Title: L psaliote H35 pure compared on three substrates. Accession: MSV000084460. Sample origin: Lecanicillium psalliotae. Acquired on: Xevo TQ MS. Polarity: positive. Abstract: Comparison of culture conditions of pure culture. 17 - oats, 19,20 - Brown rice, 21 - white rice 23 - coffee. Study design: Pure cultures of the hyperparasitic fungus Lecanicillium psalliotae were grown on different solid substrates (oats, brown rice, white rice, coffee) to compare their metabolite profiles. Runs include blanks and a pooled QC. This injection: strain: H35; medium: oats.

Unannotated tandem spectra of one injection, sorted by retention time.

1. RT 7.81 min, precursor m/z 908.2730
355.0714 100
281.0515 35
356.0646 32
429.0907 24
357.0641 19
341.0133 16
341.0330 16
342.0254 13
430.0928 13
223.0636 12
267.0024 11
372.0993 11
371.1040 10
430.0769 9
282.0549 9
429.0739 9
268.0042 8
291.2243 8
221.0786 5
445.1174 5
218.1940 5
863.6022 5
270.1287 5
342.0114 5
268.0829 4
520.1433 4
356.0958 4
209.0301 4

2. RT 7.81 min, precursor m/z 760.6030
184.0741 100
86.0967 10
124.9985 7
185.0760 5
498.3795 3
497.3391 1
186.0774 1
580.5331 1
504.3169 1

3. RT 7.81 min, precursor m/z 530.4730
276.2682 100
262.2539 53
277.2713 39
514.4622 17
484.4508 16
259.2387 10
280.2661 10
259.2517 8
485.4476 7
194.1952 5
250.2517 4
237.0352 4
123.0741 4
252.2305 3
273.2701 3
272.2633 3
368.3815 3
260.2482 3
107.0823 3
496.4577 3
219.2083 3
96.0837 3
450.8133 2
486.4603 2
467.8636 2
149.1413 2
515.4532 2
119.0781 2

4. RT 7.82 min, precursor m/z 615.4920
343.3261 100
335.2617 93
599.5039 84
131.0824 70
476.2539 66
319.2648 63
67.0534 56
361.2728 55
524.4558 52
575.3937 52
577.5552 52
353.2679 49
109.0980 49
460.3899 45
398.3137 44
359.0865 41
123.0803 38
339.2809 38
95.0838 36
175.1398 32
577.4196 31
420.0388 29
544.4833 27
119.0850 27
261.2487 27
264.2327 27
475.3831 27
599.5347 27

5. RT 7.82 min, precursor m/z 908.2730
355.0694 100
341.0155 35
281.0478 27
429.0863 23
356.0700 21
430.0883 14
342.0231 13
266.9969 12
371.1053 11
431.0840 10
337.2775 8
839.4486 8
357.0748 7
705.5566 7
223.0625 7
890.5751 6
343.0139 6
299.0581 5
293.2037 5
268.9993 5
595.4178 5
505.1074 5
73.0485 4
285.0094 4
224.0667 4
415.0392 4
550.2374 3
239.0892 3

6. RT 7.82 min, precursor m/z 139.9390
98.0444 100
115.0537 36

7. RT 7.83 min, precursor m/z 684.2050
429.0895 100
341.0190 99
355.0706 70
430.0871 42
342.0180 38
221.0831 36
343.0152 25
431.0905 21
356.0741 20
281.0494 16
222.0844 13
357.0636 10
400.9909 9
207.0316 8
266.9961 7
73.0479 6
684.2006 6
147.0673 6
476.0151 5
304.1546 4
359.0333 4
208.0316 4
349.2404 4
267.9925 3
475.0105 3
282.0525 3
344.0103 3
429.3031 3

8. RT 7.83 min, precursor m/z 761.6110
184.0741 100
185.0744 6
124.9999 5
86.0970 4
500.3933 4
498.3882 3
480.3675 2

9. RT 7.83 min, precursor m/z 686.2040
341.0159 100
342.0178 95
343.0142 60
429.0872 55
430.0895 49
221.0815 44
357.0706 41
356.0732 41
431.0930 33
355.0677 23
432.0800 16
282.0532 15
281.0475 14
207.0321 14
431.0760 12
344.0234 10
268.0025 10
149.0458 9
223.0816 8
208.0330 8
222.0811 8
355.0815 8
401.9822 8
225.0355 7
475.0101 7
400.9814 7
281.0638 7
350.2303 7

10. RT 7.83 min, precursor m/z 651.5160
651.5168 100
650.4678 1
651.5936 1
650.5046 1

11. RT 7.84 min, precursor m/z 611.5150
313.2722 100
356.0655 89
355.0711 76
594.5163 71
572.4735 68
321.2427 59
165.0891 54
217.1253 43
593.4859 39
245.2329 39
263.2391 38
245.2206 34
337.2758 32
401.9827 32
109.1022 31
333.2187 29
95.0828 27
147.1228 25
592.5614 24
302.2092 23
333.2391 21
489.0829 20
355.2643 19
593.5160 19
331.2184 19
222.0876 19
482.2271 19
572.4492 19

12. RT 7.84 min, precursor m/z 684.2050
341.0179 100
429.0904 88
355.0690 59
342.0165 32
221.0824 23
207.0321 20
343.0143 19
356.0642 19
431.0905 17
281.0505 17
430.0886 17
642.4376 15
349.2344 10
489.0615 9
357.0808 8
359.0258 8
405.2671 7
400.9897 7
415.0416 7
73.0438 6
356.0868 6
209.1347 5
684.2120 5
285.0118 5
267.0022 5
300.2964 4
342.0360 4
641.4349 4

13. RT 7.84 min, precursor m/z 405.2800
281.1981 100
239.1376 72
249.1617 64
248.1583 58
247.1478 53
227.1421 53
279.1543 52
240.1506 47
213.1282 41
197.1371 36
291.1682 35
195.1195 33
373.2964 32
280.1723 30
187.1111 27
211.1499 26
185.0981 24
373.2762 22
279.1780 21
368.0997 21
125.1300 20
391.3010 20
185.0877 19
273.2568 19
321.2175 17
158.0692 17
284.2463 17
226.1455 17

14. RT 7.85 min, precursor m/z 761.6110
184.0741 100
761.6089 12
86.0970 8
673.5294 8
185.0761 6
124.9998 6
498.3794 5
500.4016 4
672.5232 4
674.5392 2
686.5627 1

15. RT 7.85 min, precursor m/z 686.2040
221.0871 100
341.0173 97
342.0182 65
349.2359 53
356.0735 52
431.0866 50
405.2637 45
350.2336 42
343.0196 34
430.0853 33
355.0738 29
222.0765 18
357.0736 17
280.2282 17
406.2641 17
646.3801 15
281.0543 15
283.0440 13
429.0868 13
301.2831 13
282.2835 12
149.0448 12
359.0284 12
377.2683 11
193.1048 11
429.1064 11
432.0887 11
402.9771 11

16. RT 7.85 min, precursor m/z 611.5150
263.2368 100
245.2310 91
321.2347 72
321.2519 53
249.1218 51
572.4565 50
319.2257 48
163.1434 45
593.5833 43
191.1049 39
264.2621 36
281.0524 36
396.1858 35
359.2924 35
592.5625 34
337.2879 33
111.0526 33
331.2196 32
558.2535 32
572.4330 32
217.1300 32
81.0692 30
401.2884 29
95.0863 28
267.0077 27
162.0807 24
594.4744 24
383.2509 24

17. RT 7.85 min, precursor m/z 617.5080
617.5123 100
599.5045 9
339.2885 4
600.4973 4
505.4181 2
337.2699 2
243.2119 2
578.4423 2
265.2495 2
525.4728 2
244.2119 2
615.4980 2
163.1482 2
95.0834 2
543.4774 2
325.2688 2
525.4532 2
363.2960 2
279.2379 2
335.2556 2
336.1989 2
261.2079 2
303.2391 2
545.4958 2
93.0673 1
519.4411 1
341.2907 1
561.4493 1

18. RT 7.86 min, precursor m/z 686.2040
342.0160 100
341.0162 86
355.0699 57
349.2361 53
431.0844 51
430.0934 33
343.0216 28
356.0746 27
405.2792 26
405.2561 25
207.0337 23
222.0854 22
228.0410 20
429.0794 18
429.0977 18
402.9842 15
282.0428 14
401.9783 14
208.0291 13
325.9810 13
210.0135 13
221.0867 13
381.2547 12
344.0087 11
133.0955 11
648.3760 11
266.9937 11
181.0536 10

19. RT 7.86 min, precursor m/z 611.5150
321.2426 100
355.0605 79
357.0701 76
128.0642 71
331.2267 65
245.2260 58
121.1028 58
573.5071 43
355.0782 43
301.2169 39
254.1733 38
573.4649 34
572.4601 33
593.5298 31
313.2701 31
579.4286 30
261.2180 30
592.5661 30
570.5657 30
165.0866 29
611.5187 28
333.2344 27
572.5403 27
358.0727 27
110.1071 26
595.3839 26
593.5755 26
593.5034 25

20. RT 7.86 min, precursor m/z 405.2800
173.0918 100
250.1636 97
172.1211 95
314.0687 85
248.1616 77
279.1700 77
145.1034 75
209.1266 74
165.1683 70
281.1928 67
282.2014 66
227.1312 65
251.1442 65
213.1232 63
211.1519 59
239.1297 57
223.1437 55
249.1576 55
393.3253 54
226.1656 52
243.1716 52
223.1613 50
277.1939 50
311.2341 50
221.1356 49
223.1049 48
235.1482 48
237.1358 46

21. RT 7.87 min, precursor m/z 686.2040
342.0195 100
341.0178 97
343.0170 67
356.0692 61
430.0919 60
429.0934 44
355.0743 41
349.2302 40
431.0889 38
221.0814 30
266.9991 29
432.0901 25
207.0273 20
686.2065 19
357.0702 18
684.5424 18
208.0307 17
222.0833 16
344.0168 14
209.0283 13
431.0735 13
223.0808 13
300.2911 10
282.0552 10
239.0930 10
400.9810 9
177.0578 9
405.2692 8

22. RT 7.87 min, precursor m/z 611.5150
355.0646 100
592.5634 79
165.0903 57
331.2268 52
263.2344 48
302.2159 46
321.2447 42
572.4631 38
593.5804 38
217.1158 34
303.2232 33
593.5551 33
333.2399 31
93.0713 30
337.2677 30
554.4985 30
123.1173 30
356.0715 29
593.4980 28
67.0509 26
258.2477 25
316.2375 25
554.4755 22
221.2158 21
280.1769 21
277.2317 19
375.3015 19
400.9749 19

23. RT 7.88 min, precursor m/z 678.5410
678.5369 100
339.2503 8
395.2786 4
340.2553 2
396.2810 1
245.0802 1

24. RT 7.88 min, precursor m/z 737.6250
474.3787 100
498.3780 39
475.3820 32
456.3682 25
480.3651 22
236.1489 14
599.5036 11
499.3864 10
457.3703 9
476.3835 6
472.3604 5

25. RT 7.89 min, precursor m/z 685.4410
341.0179 100
429.0891 61
355.0702 49
342.0184 45
430.0902 40
221.0849 37
343.0157 25
431.0843 22
356.0710 22
281.0510 21
207.0311 20
266.9988 14
357.0677 11
222.0854 10
400.9799 8
432.0876 8
344.0164 7
282.0517 6
431.1056 6
223.0822 6
73.0476 6
149.0466 5
209.0311 4
360.0258 4
476.0048 4
208.0317 4
147.0650 4
268.9971 3

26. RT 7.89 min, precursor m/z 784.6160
184.0737 100
697.5393 24
185.0767 11
698.5454 10
710.5696 5
86.0954 4
125.0008 3
699.5472 3
186.0790 1

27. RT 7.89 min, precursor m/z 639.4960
639.4977 100
359.2719 2
337.2704 2
282.2796 1
303.2261 1
300.2878 1
359.2456 1
309.1879 1
248.0871 1
245.2309 1
620.5193 1
360.2773 1
340.2917 1
356.2904 1

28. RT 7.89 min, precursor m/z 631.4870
631.4913 100
337.2714 4
599.4930 2
339.2921 1
615.5143 1
591.4028 1
615.4840 1

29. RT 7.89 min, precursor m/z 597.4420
597.4492 100
263.2392 4
543.4910 3
543.4599 2
245.2238 2
93.0731 2
319.1833 2
342.2396 2
554.3281 2
525.4612 2
95.0846 2
121.1014 1
243.2191 1
317.2527 1
317.2188 1
544.4881 1
161.1377 1
326.2801 1
175.1486 1
424.1456 1
249.1204 1
109.1026 1
119.0849 1
288.2798 1
544.4362 1
147.1105 1
538.5073 1
578.4948 1

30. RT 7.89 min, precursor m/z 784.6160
184.0734 100
697.5361 35
698.5424 17
185.0759 14
710.5714 6
86.0971 6
699.5325 4
125.0003 4
607.3973 1
551.3291 1
711.5731 1
608.3949 1
726.5334 1

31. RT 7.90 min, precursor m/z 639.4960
639.4986 100
359.2755 2
245.0808 1
359.2592 1
337.2765 1
247.0994 1
282.2810 1
359.2428 1
277.1590 1
473.4495 1
340.2922 1
282.2477 1
309.1821 1
360.2800 1
308.2961 1
254.2520 1

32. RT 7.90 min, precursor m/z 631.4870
631.4913 100
337.2730 7
353.2640 3
339.2888 1
599.5027 1
293.2203 1
591.3991 1
599.5271 1
119.0873 1
371.3054 1
377.3082 1
451.3481 1
615.4797 1
275.2195 1
615.5027 1
227.1294 1
335.2527 1

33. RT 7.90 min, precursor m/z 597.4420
597.4493 100
543.4786 7
263.2371 5
319.2518 4
109.0976 4
79.0552 3
317.2514 3
245.2309 3
81.0690 3
319.1785 3
91.0533 3
149.1336 3
342.2328 2
105.0700 2
526.4526 2
221.1462 2
67.0554 2
243.2109 2
107.0887 2
409.3932 2
305.2479 2
239.1809 2
458.4196 2
209.1944 2
335.2720 2
544.4799 2
93.0767 2
303.2710 2

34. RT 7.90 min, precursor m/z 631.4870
631.4919 100
337.2795 4
337.2658 3
261.2212 1
615.4818 1
277.2248 1
615.5104 1
599.4749 1
377.3383 1
254.0882 1
317.2487 1
263.2388 1
398.4864 1
207.1356 1
599.5056 1
187.1522 1
95.0837 1
319.2257 1
629.4418 1
317.2107 1
352.0865 1
177.1154 1

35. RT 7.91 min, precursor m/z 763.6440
500.3934 100
498.3784 78
480.3660 34
499.3820 26
236.1507 25
501.3981 22
482.3762 19
483.3848 9

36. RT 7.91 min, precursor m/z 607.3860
495.2641 100
551.3309 90
496.2664 60
355.0699 29
552.3330 20
607.3914 18
553.3342 13
355.0846 10
439.2236 10
221.0831 8
267.0009 6
497.2694 5
73.0458 5
592.5919 4
592.5647 4
354.0479 4
356.0767 4
355.1055 3
103.9425 3
565.3694 3
598.0648 3
227.1092 3
564.5671 3
415.0363 2
495.5548 2
441.1823 2
241.1669 2
573.3314 2

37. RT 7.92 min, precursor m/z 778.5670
450.7315 100
653.5215 62
690.5045 41
337.2729 37
116.1044 32
608.3898 27
340.1139 27
480.3747 27
523.3052 27
762.4810 25
661.2576 23
723.4938 21
184.0824 20
762.5883 20
365.1901 19
116.0676 18
402.2386 18
397.3190 17
401.1562 16
116.1136 15
58.0630 14
599.5156 14
424.2998 13
719.5121 12
760.5679 10
696.5593 9
303.2068 8
450.7945 7

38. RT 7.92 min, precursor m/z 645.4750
495.2644 100
551.3231 94
607.3845 62
439.1886 16
607.4147 15
243.1612 15
439.2066 13
269.1443 7
474.3854 7
572.2654 6
248.0850 6
591.3871 6
355.2993 5
131.0731 5
253.0840 5
495.3928 5
450.3748 5
625.1517 5
605.3956 4
268.1606 3
349.1819 3
620.4111 3
551.5922 2
162.8515 2

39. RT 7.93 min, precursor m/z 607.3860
495.2701 100
551.3273 90
496.2654 40
495.2413 20
552.3351 14
355.0669 14
221.0871 14
355.0825 12
440.1995 10
356.0690 10
439.2203 9
383.1353 8
281.0449 8
592.5566 8
592.5827 7
497.2664 6
285.0102 6
485.1952 5
384.1447 5
225.0601 4
266.9996 4
423.0325 4
341.0261 4
519.1287 3
245.2230 3
440.2195 3
439.1966 3
335.1566 3

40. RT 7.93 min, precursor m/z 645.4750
495.2628 100
607.3898 83
551.3291 81
495.2423 23
335.2648 19
364.2644 17
361.2860 17
377.3209 14
551.3952 13
528.4559 12
551.2923 11
589.0113 11
635.8130 11
337.2699 9
636.4559 8
421.7563 6
131.0877 6
364.3394 6
439.2039 6
95.0855 5
293.2237 5
519.3849 5
602.4098 5
600.3559 4
607.4349 4
544.4014 4
563.4962 4
335.2800 3

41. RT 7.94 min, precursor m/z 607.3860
495.2664 100
551.3265 65
496.2662 32
439.2012 22
552.3356 19
355.0622 13
607.3858 7
440.2141 7
266.9994 7
592.5627 5
383.1444 5
383.1261 3
553.3339 3
282.0488 3
355.0917 2
401.9807 2
551.5043 2
569.2997 2
567.3730 2
522.2351 2
384.1487 2
144.0659 2
281.0500 2
497.2704 2
339.0441 1
400.9822 1
330.1570 1
221.0925 1

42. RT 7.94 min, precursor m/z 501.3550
379.2305 100
187.1461 88
236.1473 68
201.1408 51
312.1610 50
377.2074 50
63.9794 40
480.3539 40
333.0955 25
147.0636 15

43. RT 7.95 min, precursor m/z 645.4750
551.3278 100
495.2645 65
607.3961 33
439.1994 19
377.3157 14
585.4366 12
495.2964 11
603.4280 11
259.2037 10
335.1709 9
309.2653 8
249.0899 7
355.1819 5
270.0779 5
556.3176 4
592.9825 4
627.4660 4
451.2631 4
210.1760 3
95.0844 3
445.2182 3
551.4006 2

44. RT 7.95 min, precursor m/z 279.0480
201.0451 100
145.1006 39
157.1005 33
147.1153 21
201.0625 20
187.1848 20
197.1329 20
197.1490 19
262.2179 17
261.2220 15
201.1207 15
63.9195 14
224.1550 13
251.1830 11
253.1853 11
109.0977 11
257.0708 11
93.0707 10
205.0687 8

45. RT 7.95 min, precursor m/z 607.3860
495.2687 100
551.3352 85
496.2680 48
355.0720 41
439.1964 9
552.3323 8
440.2020 8
221.0855 7
505.6985 6
552.3026 6
383.1434 5
484.2682 4
294.2511 4
534.5386 4
270.1822 4
281.0467 4
592.5688 4
420.4489 3
495.2209 3
157.0692 3
497.2351 3
497.2746 3
356.2555 2
113.0997 2
149.1315 2
577.1307 2
535.3188 2
565.2974 2

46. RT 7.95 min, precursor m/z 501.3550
415.0338 100
237.1576 78
377.3165 78
496.5605 70
166.0951 55
483.3940 48
460.1708 34
369.1427 31
265.0207 27

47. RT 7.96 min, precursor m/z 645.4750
551.3287 100
607.3893 72
495.2698 72
495.2538 32
607.4065 26
606.4542 23
426.3825 15
249.0915 14
585.4362 10
439.2098 10
273.1660 6
524.3708 6
630.6333 5
569.2166 4
270.0647 4
603.4454 4
520.3593 4
629.4946 4
607.4634 3
204.1315 3
551.3717 3
495.7580 2
605.3635 2

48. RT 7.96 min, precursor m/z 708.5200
607.3866 100
663.4515 98
551.3315 69
608.3934 46
495.2652 33
664.4572 29
552.3260 26
669.4589 24
276.2698 21
496.2717 10
665.4582 9
553.3325 7
609.3872 7
670.4645 7
530.5102 5
532.5021 4
530.4880 4
474.3770 4
480.3529 3
255.2634 3
348.2977 3
666.4679 3
263.2646 3
273.1615 3
423.3360 3
81.0320 3
597.4931 3
663.6328 2

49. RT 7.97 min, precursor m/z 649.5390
337.2776 100
551.3334 69
495.2693 52
552.3258 46
552.3459 35
495.2890 34
551.3129 33
496.2570 32
607.3958 30
618.5134 28
495.2489 23
615.4901 21
95.0875 20
355.0677 19
263.2341 19
491.3854 18
279.2305 18
221.0858 16
314.2764 16
553.3337 16
164.1537 16
617.5192 14
496.2867 13
109.0962 13
184.1385 13
491.3590 12
338.2859 12
609.4370 12

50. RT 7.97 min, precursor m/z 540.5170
522.5239 100
523.5319 36
266.2832 14
284.2954 12
285.2987 12
256.2664 11
302.3056 9
504.4945 4
89.0607 3
262.2423 3
262.2599 3
505.5260 2
540.5096 2
504.5151 2
267.2937 2
405.3145 2
95.0501 2
268.2850 2
280.2755 2
303.3146 1
250.2459 1
513.4133 1
524.5280 1
522.5749 1
109.0982 1
335.2695 1
267.2780 1
196.2071 1

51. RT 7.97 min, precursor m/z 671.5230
671.5178 100
561.3111 5
137.0654 4
313.1232 4
373.1808 4
333.1494 4
270.1883 3
235.0969 3
485.2622 3
633.4379 2
170.9915 2
195.0679 2
605.4590 2
339.1878 2
415.2857 2
415.2696 2
361.1762 2
572.4233 2
370.2950 2
394.3068 2
276.1456 2
612.4736 2
301.2863 2
416.2809 2
537.4274 2
223.0734 2
212.0334 2
269.0945 1
